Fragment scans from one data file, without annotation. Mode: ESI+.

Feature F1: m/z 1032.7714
| mass/charge | INTENSITY |
| :--- | :--- |
| 80.949 | 246 |
| 90.977 | 999 |
| 106.951 | 113 |
| 122.925 | 18 |
| 150.015 | 12 |
| 216.925 | 129 |
| 219.084 | 11 |

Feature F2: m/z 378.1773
| mass/charge | INTENSITY |
| :--- | :--- |
| 70.066 | 424 |
| 72.081 | 51 |
| 84.960 | 999 |
| 86.097 | 524 |
| 89.061 | 163 |
| 97.970 | 20 |
| 102.128 | 41 |
| 133.087 | 94 |

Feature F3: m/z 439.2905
| mass/charge | INTENSITY |
| :--- | :--- |
| 70.066 | 424 |
| 72.081 | 51 |
| 84.960 | 999 |
| 86.097 | 524 |
| 89.061 | 163 |
| 97.970 | 20 |
| 102.128 | 41 |
| 133.087 | 94 |

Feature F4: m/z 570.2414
| mass/charge | INTENSITY |
| :--- | :--- |
| 57.071 | 53 |
| 70.066 | 424 |
| 84.960 | 999 |
| 86.097 | 524 |
| 89.061 | 163 |
| 97.970 | 20 |
| 102.128 | 41 |
| 133.087 | 94 |

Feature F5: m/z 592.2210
| mass/charge | INTENSITY |
| :--- | :--- |
| 57.071 | 59 |
| 70.066 | 390 |
| 72.081 | 50 |
| 84.960 | 999 |
| 86.097 | 508 |
| 89.061 | 152 |
| 97.970 | 17 |
| 102.128 | 45 |
| 133.087 | 95 |

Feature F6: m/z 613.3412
| mass/charge | INTENSITY |
| :--- | :--- |
| 70.066 | 348 |
| 72.082 | 43 |
| 84.960 | 999 |
| 86.097 | 460 |
| 89.061 | 142 |
| 97.970 | 20 |
| 102.128 | 47 |
| 120.082 | 35 |
| 133.087 | 90 |
| 283.265 | 22 |

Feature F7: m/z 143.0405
| mass/charge | INTENSITY |
| :--- | :--- |
| 57.071 | 61 |
| 84.961 | 999 |
| 102.128 | 42 |
| 133.087 | 79 |

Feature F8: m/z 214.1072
| mass/charge | INTENSITY |
| :--- | :--- |
| 57.071 | 61 |
| 70.066 | 278 |
| 72.082 | 38 |
| 84.961 | 999 |
| 86.097 | 412 |
| 89.061 | 152 |
| 97.970 | 16 |
| 102.128 | 42 |
| 120.082 | 36 |
| 133.087 | 79 |

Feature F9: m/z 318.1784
| mass/charge | INTENSITY |
| :--- | :--- |
| 57.071 | 75 |
| 84.961 | 999 |
| 89.060 | 150 |
| 102.128 | 45 |

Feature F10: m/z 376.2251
| mass/charge | INTENSITY |
| :--- | :--- |
| 57.071 | 75 |
| 72.081 | 36 |
| 84.961 | 999 |
| 86.097 | 384 |
| 89.060 | 150 |
| 102.128 | 45 |
| 120.082 | 30 |

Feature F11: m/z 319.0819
| mass/charge | INTENSITY |
| :--- | :--- |
| 72.082 | 37 |
| 84.960 | 999 |
| 86.097 | 373 |
| 89.060 | 151 |
| 97.970 | 19 |
| 102.128 | 42 |
| 120.082 | 31 |
| 133.087 | 75 |

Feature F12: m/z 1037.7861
| mass/charge | INTENSITY |
| :--- | :--- |
| 80.949 | 30 |
| 90.977 | 999 |
| 106.951 | 107 |
| 122.925 | 15 |
| 158.965 | 322 |
| 174.939 | 24 |
| 216.925 | 26 |
| 219.084 | 10 |
| 226.953 | 615 |
| 242.927 | 86 |

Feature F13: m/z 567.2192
| mass/charge | INTENSITY |
| :--- | :--- |
| 58.067 | 17 |
| 72.082 | 243 |
| 89.061 | 999 |

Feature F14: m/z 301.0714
| mass/charge | INTENSITY |
| :--- | :--- |
| 56.967 | 25 |
| 58.066 | 18 |
| 72.082 | 224 |
| 89.060 | 999 |
| 115.075 | 178 |
| 120.082 | 201 |
| 128.063 | 630 |
| 129.067 | 23 |
| 133.087 | 499 |
| 171.081 | 400 |
| 172.084 | 20 |
| 189.091 | 166 |
| 217.087 | 63 |
| 277.216 | 21 |

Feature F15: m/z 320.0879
| mass/charge | INTENSITY |
| :--- | :--- |
| 72.082 | 39 |
| 84.960 | 999 |
| 86.097 | 399 |
| 89.060 | 173 |
| 102.128 | 47 |
| 115.075 | 31 |
| 120.082 | 35 |
| 128.063 | 109 |
| 133.087 | 86 |
| 171.081 | 69 |
| 189.091 | 29 |
| 217.087 | 11 |

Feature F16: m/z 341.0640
| mass/charge | INTENSITY |
| :--- | :--- |
| 72.082 | 39 |
| 84.960 | 999 |
| 86.097 | 399 |
| 89.060 | 173 |
| 102.128 | 47 |
| 115.075 | 31 |
| 120.082 | 35 |
| 128.063 | 109 |
| 133.087 | 86 |
| 189.091 | 29 |
| 217.087 | 11 |

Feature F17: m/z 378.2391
| mass/charge | INTENSITY |
| :--- | :--- |
| 72.082 | 39 |
| 84.960 | 999 |
| 86.097 | 399 |
| 89.060 | 173 |
| 102.128 | 47 |
| 115.075 | 31 |
| 120.082 | 35 |
| 128.063 | 109 |
| 133.087 | 86 |
| 171.081 | 69 |
| 189.091 | 29 |
| 217.087 | 11 |

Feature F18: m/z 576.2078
| mass/charge | INTENSITY |
| :--- | :--- |
| 56.967 | 25 |
| 58.066 | 18 |
| 72.082 | 224 |
| 89.060 | 999 |
| 115.075 | 178 |
| 120.082 | 201 |
| 128.063 | 630 |
| 129.067 | 23 |
| 133.087 | 499 |
| 171.081 | 400 |
| 172.084 | 20 |
| 189.091 | 166 |
| 217.087 | 63 |
| 277.216 | 21 |

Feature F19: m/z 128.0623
| mass/charge | INTENSITY |
| :--- | :--- |
| 72.082 | 83 |
| 86.097 | 999 |
| 89.060 | 402 |
| 97.969 | 32 |
| 115.075 | 76 |
| 120.082 | 91 |
| 128.062 | 298 |

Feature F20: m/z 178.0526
| mass/charge | INTENSITY |
| :--- | :--- |
| 56.966 | 13 |
| 72.082 | 83 |
| 86.097 | 999 |
| 89.060 | 402 |
| 97.969 | 32 |
| 102.128 | 101 |
| 115.075 | 76 |
| 120.082 | 91 |
| 128.062 | 298 |
| 129.070 | 11 |
| 133.087 | 198 |
| 171.081 | 196 |
| 172.085 | 15 |

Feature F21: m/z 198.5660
| mass/charge | INTENSITY |
| :--- | :--- |
| 56.966 | 13 |
| 72.082 | 83 |
| 86.097 | 999 |
| 89.060 | 402 |
| 97.969 | 32 |
| 115.075 | 76 |
| 120.082 | 91 |
| 128.062 | 298 |
| 129.070 | 11 |
| 133.087 | 198 |
| 171.081 | 196 |
| 172.085 | 15 |
| 189.090 | 115 |

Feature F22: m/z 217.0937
| mass/charge | INTENSITY |
| :--- | :--- |
| 56.966 | 13 |
| 72.082 | 83 |
| 86.097 | 999 |
| 89.060 | 402 |
| 97.969 | 32 |
| 115.075 | 76 |
| 120.082 | 91 |
| 128.062 | 298 |
| 129.070 | 11 |
| 133.087 | 198 |
| 171.081 | 196 |
| 172.085 | 15 |
| 189.090 | 115 |

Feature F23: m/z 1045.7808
| mass/charge | INTENSITY |
| :--- | :--- |
| 90.977 | 999 |
| 106.951 | 107 |
| 122.925 | 15 |
| 158.965 | 322 |
| 174.939 | 24 |
| 191.078 | 14 |
| 219.084 | 10 |
| 226.953 | 615 |
| 227.957 | 11 |
| 242.927 | 86 |
| 362.929 | 37 |
| 430.918 | 23 |

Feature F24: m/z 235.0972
| mass/charge | INTENSITY |
| :--- | :--- |
| 56.966 | 13 |
| 72.082 | 83 |
| 86.097 | 999 |
| 89.060 | 402 |
| 97.969 | 32 |
| 115.075 | 76 |
| 120.082 | 91 |
| 128.062 | 298 |
| 129.070 | 11 |
| 133.087 | 198 |
| 171.081 | 196 |
| 172.085 | 15 |
| 189.090 | 115 |
| 217.087 | 36 |

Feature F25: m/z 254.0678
| mass/charge | INTENSITY |
| :--- | :--- |
| 57.071 | 42 |
| 70.066 | 165 |
| 72.082 | 36 |
| 84.960 | 999 |
| 86.097 | 438 |
| 89.060 | 176 |
| 102.128 | 44 |
| 115.075 | 33 |
| 120.082 | 40 |
| 128.062 | 131 |
| 133.087 | 87 |
| 171.081 | 86 |
| 189.090 | 51 |
| 217.087 | 16 |

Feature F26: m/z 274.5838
| mass/charge | INTENSITY |
| :--- | :--- |
| 56.966 | 13 |
| 72.082 | 83 |
| 86.097 | 999 |
| 89.060 | 402 |
| 115.075 | 76 |
| 120.082 | 91 |
| 128.062 | 298 |
| 129.070 | 11 |
| 133.087 | 198 |
| 171.081 | 196 |
| 172.085 | 15 |
| 189.090 | 115 |
| 217.087 | 36 |

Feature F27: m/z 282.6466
| mass/charge | INTENSITY |
| :--- | :--- |
| 57.071 | 42 |
| 72.082 | 36 |
| 84.960 | 999 |
| 86.097 | 438 |
| 89.060 | 176 |
| 102.128 | 44 |
| 115.075 | 33 |
| 120.082 | 40 |
| 128.062 | 131 |
| 133.087 | 87 |
| 171.081 | 86 |
| 189.090 | 51 |
| 217.087 | 16 |

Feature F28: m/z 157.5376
| mass/charge | INTENSITY |
| :--- | :--- |
| 72.082 | 69 |
| 86.097 | 999 |
| 89.061 | 362 |
| 97.970 | 43 |
| 115.075 | 74 |
| 120.082 | 81 |
| 128.063 | 253 |
| 129.071 | 13 |
| 133.087 | 201 |

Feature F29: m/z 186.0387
| mass/charge | INTENSITY |
| :--- | :--- |
| 72.082 | 69 |
| 86.097 | 999 |
| 89.061 | 362 |
| 97.970 | 43 |
| 115.075 | 74 |
| 120.082 | 81 |
| 128.063 | 253 |
| 129.071 | 13 |
| 133.087 | 201 |
| 171.081 | 153 |

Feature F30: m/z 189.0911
| mass/charge | INTENSITY |
| :--- | :--- |
| 57.071 | 58 |
| 72.082 | 33 |
| 84.960 | 999 |
| 86.097 | 469 |
| 89.061 | 170 |
| 97.970 | 20 |
| 102.128 | 44 |
| 115.075 | 35 |
| 120.082 | 38 |
| 128.063 | 119 |
| 133.087 | 95 |
| 171.081 | 72 |
| 185.075 | 29 |
| 189.090 | 47 |

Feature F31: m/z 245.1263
| mass/charge | INTENSITY |
| :--- | :--- |
| 72.081 | 62 |
| 86.097 | 999 |
| 97.970 | 48 |
| 120.082 | 74 |
| 128.063 | 217 |
| 133.087 | 194 |
| 185.074 | 97 |

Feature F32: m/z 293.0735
| mass/charge | INTENSITY |
| :--- | :--- |
| 57.071 | 58 |
| 72.082 | 33 |
| 84.960 | 999 |
| 86.097 | 469 |
| 89.061 | 170 |
| 97.970 | 20 |
| 120.082 | 38 |
| 128.063 | 119 |
| 133.087 | 95 |
| 171.081 | 72 |
| 185.075 | 29 |

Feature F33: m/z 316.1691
| mass/charge | INTENSITY |
| :--- | :--- |
| 70.066 | 489 |
| 72.081 | 62 |
| 86.097 | 999 |
| 89.060 | 327 |
| 97.970 | 48 |
| 102.129 | 81 |
| 120.082 | 74 |
| 185.074 | 97 |
| 283.265 | 25 |

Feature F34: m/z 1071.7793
| mass/charge | INTENSITY |
| :--- | :--- |
| 90.977 | 999 |
| 106.951 | 107 |
| 122.925 | 15 |
| 158.965 | 322 |
| 174.939 | 24 |
| 191.078 | 14 |
| 219.084 | 10 |
| 226.953 | 615 |
| 227.957 | 11 |
| 242.927 | 86 |
| 362.929 | 37 |
| 430.918 | 23 |

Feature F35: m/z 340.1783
| mass/charge | INTENSITY |
| :--- | :--- |
| 57.071 | 58 |
| 84.960 | 999 |
| 86.097 | 469 |
| 89.061 | 170 |
| 97.970 | 20 |
| 115.075 | 35 |
| 120.082 | 38 |
| 128.063 | 119 |
| 133.087 | 95 |
| 171.081 | 72 |
| 185.075 | 29 |
| 189.090 | 47 |
| 217.087 | 11 |

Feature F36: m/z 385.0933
| mass/charge | INTENSITY |
| :--- | :--- |
| 57.071 | 58 |
| 72.081 | 29 |
| 84.960 | 999 |
| 86.097 | 469 |
| 89.060 | 153 |
| 97.970 | 23 |
| 115.075 | 23 |
| 120.082 | 35 |
| 128.063 | 102 |
| 133.087 | 91 |
| 171.082 | 59 |
| 185.074 | 45 |
| 189.091 | 38 |
| 283.265 | 12 |

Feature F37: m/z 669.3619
| mass/charge | INTENSITY |
| :--- | :--- |
| 57.071 | 58 |
| 72.082 | 33 |
| 84.960 | 999 |
| 86.097 | 469 |
| 89.061 | 170 |
| 97.970 | 20 |
| 102.128 | 44 |
| 115.075 | 35 |
| 120.082 | 38 |
| 128.063 | 119 |
| 133.087 | 95 |
| 171.081 | 72 |
| 185.075 | 29 |
| 189.090 | 47 |

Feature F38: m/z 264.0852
| mass/charge | INTENSITY |
| :--- | :--- |
| 72.081 | 63 |
| 86.097 | 999 |
| 89.060 | 322 |
| 97.970 | 53 |
| 102.129 | 97 |
| 120.083 | 74 |
| 185.075 | 83 |

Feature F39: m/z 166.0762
| mass/charge | INTENSITY |
| :--- | :--- |
| 70.066 | 497 |
| 84.960 | 999 |
| 86.097 | 427 |
| 98.061 | 39 |
| 102.128 | 45 |

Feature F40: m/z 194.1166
| mass/charge | INTENSITY |
| :--- | :--- |
| 70.066 | 497 |
| 72.081 | 26 |
| 84.960 | 999 |
| 86.097 | 427 |
| 89.061 | 146 |
| 97.970 | 21 |
| 98.061 | 39 |
| 102.128 | 45 |
| 120.082 | 27 |

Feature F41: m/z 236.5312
| mass/charge | INTENSITY |
| :--- | :--- |
| 70.066 | 497 |
| 72.081 | 26 |
| 84.960 | 999 |
| 86.097 | 427 |
| 89.061 | 146 |
| 97.970 | 21 |
| 98.061 | 39 |
| 102.128 | 45 |
| 120.082 | 27 |

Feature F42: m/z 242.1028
| mass/charge | INTENSITY |
| :--- | :--- |
| 70.066 | 454 |
| 72.081 | 26 |
| 84.960 | 999 |
| 86.097 | 441 |
| 89.061 | 152 |
| 97.970 | 22 |
| 102.129 | 45 |
| 120.083 | 31 |

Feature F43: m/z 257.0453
| mass/charge | INTENSITY |
| :--- | :--- |
| 70.066 | 454 |
| 72.081 | 26 |
| 84.960 | 999 |
| 86.097 | 441 |
| 89.061 | 152 |
| 97.970 | 22 |
| 98.060 | 15 |
| 102.129 | 45 |
| 120.083 | 31 |
| 128.063 | 48 |
| 171.082 | 37 |

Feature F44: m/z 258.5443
| mass/charge | INTENSITY |
| :--- | :--- |
| 70.066 | 454 |
| 72.081 | 26 |
| 84.960 | 999 |
| 86.097 | 441 |
| 89.061 | 152 |
| 97.970 | 22 |
| 102.129 | 45 |
| 120.083 | 31 |

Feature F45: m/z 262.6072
| mass/charge | INTENSITY |
| :--- | :--- |
| 57.071 | 48 |
| 70.066 | 497 |
| 72.081 | 26 |
| 84.960 | 999 |
| 86.097 | 427 |
| 89.061 | 146 |
| 98.061 | 39 |
| 102.128 | 45 |
| 120.082 | 27 |
| 133.086 | 67 |

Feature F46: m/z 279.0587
| mass/charge | INTENSITY |
| :--- | :--- |
| 70.066 | 454 |
| 72.081 | 26 |
| 84.960 | 999 |
| 86.097 | 441 |
| 89.061 | 152 |
| 97.970 | 22 |
| 98.060 | 15 |
| 102.129 | 45 |
| 120.083 | 31 |

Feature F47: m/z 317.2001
| mass/charge | INTENSITY |
| :--- | :--- |
| 70.066 | 999 |
| 72.045 | 60 |
| 86.097 | 969 |
| 89.061 | 334 |
| 97.970 | 48 |
| 102.129 | 100 |
| 120.083 | 67 |
| 128.063 | 107 |
| 133.087 | 154 |
| 171.082 | 80 |
| 185.075 | 56 |
| 283.266 | 23 |

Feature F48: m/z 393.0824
| mass/charge | INTENSITY |
| :--- | :--- |
| 70.066 | 454 |
| 72.081 | 26 |
| 84.960 | 999 |
| 86.097 | 441 |
| 89.061 | 152 |
| 97.970 | 22 |
| 98.060 | 15 |
| 102.129 | 45 |
| 120.083 | 31 |
| 283.266 | 10 |

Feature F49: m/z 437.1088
| mass/charge | INTENSITY |
| :--- | :--- |
| 70.066 | 454 |
| 72.081 | 26 |
| 84.960 | 999 |
| 86.097 | 441 |
| 89.061 | 152 |
| 97.970 | 22 |
| 98.060 | 15 |
| 102.129 | 45 |
| 120.083 | 31 |
| 283.266 | 10 |

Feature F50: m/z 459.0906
| mass/charge | INTENSITY |
| :--- | :--- |
| 70.066 | 454 |
| 72.081 | 26 |
| 84.960 | 999 |
| 86.097 | 441 |
| 89.061 | 152 |
| 97.970 | 22 |
| 98.060 | 15 |
| 102.129 | 45 |
| 120.083 | 31 |
| 283.266 | 10 |

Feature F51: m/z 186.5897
| mass/charge | INTENSITY |
| :--- | :--- |
| 70.066 | 459 |
| 72.081 | 25 |
| 84.960 | 999 |
| 86.097 | 389 |
| 89.060 | 153 |
| 98.060 | 38 |
| 102.128 | 44 |
| 120.082 | 29 |

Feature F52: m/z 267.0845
| mass/charge | INTENSITY |
| :--- | :--- |
| 70.066 | 459 |
| 72.081 | 25 |
| 84.960 | 999 |
| 86.097 | 389 |
| 89.060 | 153 |
| 102.128 | 44 |
| 120.082 | 29 |

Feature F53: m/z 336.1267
| mass/charge | INTENSITY |
| :--- | :--- |
| 70.066 | 459 |
| 72.081 | 25 |
| 84.960 | 999 |
| 86.097 | 389 |
| 89.060 | 153 |
| 97.970 | 13 |
| 98.060 | 38 |
| 102.128 | 44 |
| 120.082 | 29 |

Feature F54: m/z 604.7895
| mass/charge | INTENSITY |
| :--- | :--- |
| 57.071 | 56 |
| 70.066 | 459 |
| 72.081 | 25 |
| 84.960 | 999 |
| 86.097 | 389 |
| 89.060 | 153 |
| 98.060 | 38 |
| 102.128 | 44 |
| 120.082 | 29 |
| 133.087 | 67 |

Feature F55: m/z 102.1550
| mass/charge | INTENSITY |
| :--- | :--- |
| 57.071 | 55 |
| 84.960 | 999 |
| 89.060 | 144 |

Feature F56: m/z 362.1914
| mass/charge | INTENSITY |
| :--- | :--- |
| 133.087 | 999 |
| 277.217 | 40 |

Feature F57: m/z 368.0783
| mass/charge | INTENSITY |
| :--- | :--- |
| 57.071 | 67 |
| 70.066 | 263 |
| 72.082 | 23 |
| 84.960 | 999 |
| 86.097 | 328 |
| 89.061 | 144 |
| 102.128 | 36 |
| 120.082 | 19 |
| 133.087 | 78 |
| 151.040 | 29 |

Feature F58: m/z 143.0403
| mass/charge | INTENSITY |
| :--- | :--- |
| 57.071 | 60 |
| 84.960 | 999 |
| 86.097 | 320 |
| 89.061 | 134 |
| 133.087 | 66 |

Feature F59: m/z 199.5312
| mass/charge | INTENSITY |
| :--- | :--- |
| 57.071 | 60 |
| 70.066 | 225 |
| 72.082 | 16 |
| 84.960 | 999 |
| 86.097 | 320 |
| 89.061 | 134 |
| 102.128 | 36 |
| 120.082 | 19 |
| 133.087 | 66 |
| 151.040 | 33 |

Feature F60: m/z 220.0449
| mass/charge | INTENSITY |
| :--- | :--- |
| 57.071 | 187 |
| 70.066 | 700 |
| 86.097 | 999 |
| 120.082 | 58 |
| 133.087 | 207 |
| 151.040 | 104 |

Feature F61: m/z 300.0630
| mass/charge | INTENSITY |
| :--- | :--- |
| 57.071 | 60 |
| 84.960 | 999 |
| 86.097 | 320 |
| 89.061 | 134 |
| 133.087 | 66 |
| 151.040 | 33 |

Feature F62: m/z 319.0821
| mass/charge | INTENSITY |
| :--- | :--- |
| 57.071 | 999 |
| 58.067 | 25 |
| 151.040 | 555 |
| 259.063 | 88 |
| 277.217 | 60 |

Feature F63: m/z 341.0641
| mass/charge | INTENSITY |
| :--- | :--- |
| 57.071 | 60 |
| 84.960 | 999 |
| 86.097 | 320 |
| 133.087 | 66 |
| 151.040 | 33 |

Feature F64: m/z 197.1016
| mass/charge | INTENSITY |
| :--- | :--- |
| 90.977 | 999 |
| 106.951 | 113 |
| 122.925 | 18 |
| 158.965 | 281 |
| 174.939 | 23 |

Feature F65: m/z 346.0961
| mass/charge | INTENSITY |
| :--- | :--- |
| 57.071 | 60 |
| 70.066 | 225 |
| 84.960 | 999 |
| 86.097 | 320 |
| 89.061 | 134 |
| 120.082 | 19 |
| 133.087 | 66 |
| 151.040 | 33 |

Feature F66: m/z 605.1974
| mass/charge | INTENSITY |
| :--- | :--- |
| 57.071 | 60 |
| 84.960 | 999 |
| 86.097 | 320 |
| 89.061 | 134 |
| 102.128 | 36 |
| 120.082 | 19 |
| 133.087 | 66 |
| 151.040 | 33 |

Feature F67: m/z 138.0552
| mass/charge | INTENSITY |
| :--- | :--- |
| 57.071 | 62 |
| 70.066 | 135 |
| 84.960 | 999 |
| 86.097 | 229 |
| 89.060 | 149 |
| 97.970 | 19 |
| 102.128 | 42 |
| 120.081 | 10 |

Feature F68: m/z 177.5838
| mass/charge | INTENSITY |
| :--- | :--- |
| 57.071 | 62 |
| 70.066 | 135 |
| 84.960 | 999 |
| 86.097 | 229 |
| 89.060 | 149 |
| 97.970 | 19 |
| 102.128 | 42 |
| 120.081 | 10 |
| 133.087 | 69 |
| 151.041 | 11 |

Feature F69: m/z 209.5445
| mass/charge | INTENSITY |
| :--- | :--- |
| 57.071 | 62 |
| 84.960 | 999 |
| 89.061 | 153 |
| 97.970 | 14 |
| 102.128 | 38 |
| 133.087 | 75 |

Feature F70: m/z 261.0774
| mass/charge | INTENSITY |
| :--- | :--- |
| 57.071 | 999 |
| 97.970 | 230 |

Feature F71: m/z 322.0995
| mass/charge | INTENSITY |
| :--- | :--- |
| 57.071 | 62 |
| 70.066 | 152 |
| 84.960 | 999 |
| 86.097 | 249 |
| 97.970 | 14 |
| 120.081 | 14 |
| 133.087 | 75 |

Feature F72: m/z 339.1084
| mass/charge | INTENSITY |
| :--- | :--- |
| 57.071 | 62 |
| 84.960 | 999 |
| 89.061 | 153 |
| 97.970 | 14 |
| 102.128 | 38 |
| 133.087 | 75 |

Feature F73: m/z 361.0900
| mass/charge | INTENSITY |
| :--- | :--- |
| 57.071 | 62 |
| 84.960 | 999 |
| 89.061 | 153 |
| 97.970 | 14 |
| 102.128 | 38 |

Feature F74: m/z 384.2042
| mass/charge | INTENSITY |
| :--- | :--- |
| 57.071 | 270 |
| 72.081 | 36 |
| 86.097 | 999 |
| 89.060 | 651 |
| 97.970 | 81 |
| 184.074 | 14 |

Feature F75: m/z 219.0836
| mass/charge | INTENSITY |
| :--- | :--- |
| 90.977 | 999 |
| 106.951 | 107 |
| 122.925 | 15 |
| 158.965 | 322 |
| 174.939 | 24 |
| 219.084 | 10 |

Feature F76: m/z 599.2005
| mass/charge | INTENSITY |
| :--- | :--- |
| 57.071 | 58 |
| 72.081 | 15 |
| 84.960 | 999 |
| 89.061 | 151 |
| 97.970 | 13 |
| 102.128 | 46 |

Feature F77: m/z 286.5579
| mass/charge | INTENSITY |
| :--- | :--- |
| 84.960 | 999 |
| 89.061 | 152 |

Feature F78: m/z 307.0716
| mass/charge | INTENSITY |
| :--- | :--- |
| 57.071 | 62 |
| 84.960 | 999 |
| 86.097 | 160 |
| 89.061 | 152 |
| 102.129 | 42 |

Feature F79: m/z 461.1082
| mass/charge | INTENSITY |
| :--- | :--- |
| 84.960 | 999 |
| 89.061 | 152 |

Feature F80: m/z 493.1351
| mass/charge | INTENSITY |
| :--- | :--- |
| 89.061 | 999 |
| 277.217 | 27 |

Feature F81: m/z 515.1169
| mass/charge | INTENSITY |
| :--- | :--- |
| 84.960 | 999 |
| 86.097 | 160 |
| 89.061 | 152 |

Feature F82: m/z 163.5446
| mass/charge | INTENSITY |
| :--- | :--- |
| 70.066 | 92 |
| 84.960 | 999 |
| 89.060 | 142 |
| 97.970 | 10 |
| 102.128 | 43 |
| 120.082 | 57 |
| 133.087 | 89 |

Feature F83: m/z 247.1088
| mass/charge | INTENSITY |
| :--- | :--- |
| 57.071 | 585 |
| 70.066 | 999 |
| 102.128 | 470 |
| 120.082 | 621 |
| 133.087 | 962 |

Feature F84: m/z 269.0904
| mass/charge | INTENSITY |
| :--- | :--- |
| 70.066 | 92 |
| 84.960 | 999 |
| 86.097 | 138 |
| 89.060 | 142 |
| 97.970 | 10 |
| 102.128 | 43 |
| 120.082 | 57 |
| 133.087 | 89 |

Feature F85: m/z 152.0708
| mass/charge | INTENSITY |
| :--- | :--- |
| 57.071 | 53 |
| 70.066 | 138 |
| 84.960 | 999 |
| 86.097 | 115 |
| 89.061 | 142 |
| 97.970 | 11 |
| 102.128 | 50 |
| 120.082 | 120 |
| 133.087 | 69 |

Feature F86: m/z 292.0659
| mass/charge | INTENSITY |
| :--- | :--- |
| 57.071 | 53 |
| 70.066 | 138 |
| 84.960 | 999 |
| 89.061 | 142 |
| 97.970 | 11 |
| 102.128 | 50 |
| 120.082 | 120 |
| 133.087 | 69 |

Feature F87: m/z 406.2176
| mass/charge | INTENSITY |
| :--- | :--- |
| 70.066 | 999 |
| 86.097 | 836 |
| 97.970 | 81 |
| 102.128 | 361 |
| 120.082 | 867 |
| 133.087 | 501 |

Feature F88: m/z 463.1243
| mass/charge | INTENSITY |
| :--- | :--- |
| 70.066 | 138 |
| 84.960 | 999 |
| 89.061 | 142 |
| 97.970 | 11 |
| 102.128 | 50 |
| 120.082 | 120 |
| 133.087 | 69 |

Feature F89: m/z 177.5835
| mass/charge | INTENSITY |
| :--- | :--- |
| 57.071 | 61 |
| 70.066 | 147 |
| 84.960 | 999 |
| 89.061 | 148 |
| 102.128 | 50 |
| 120.082 | 110 |
| 133.087 | 66 |

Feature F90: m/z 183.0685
| mass/charge | INTENSITY |
| :--- | :--- |
| 57.071 | 61 |
| 70.066 | 147 |
| 84.960 | 999 |
| 89.061 | 148 |
| 102.128 | 50 |
| 120.082 | 110 |
| 133.087 | 66 |

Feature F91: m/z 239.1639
| mass/charge | INTENSITY |
| :--- | :--- |
| 70.066 | 999 |
| 72.081 | 15 |
| 87.045 | 15 |
| 102.128 | 337 |
| 120.082 | 746 |
| 121.078 | 15 |
| 133.087 | 447 |
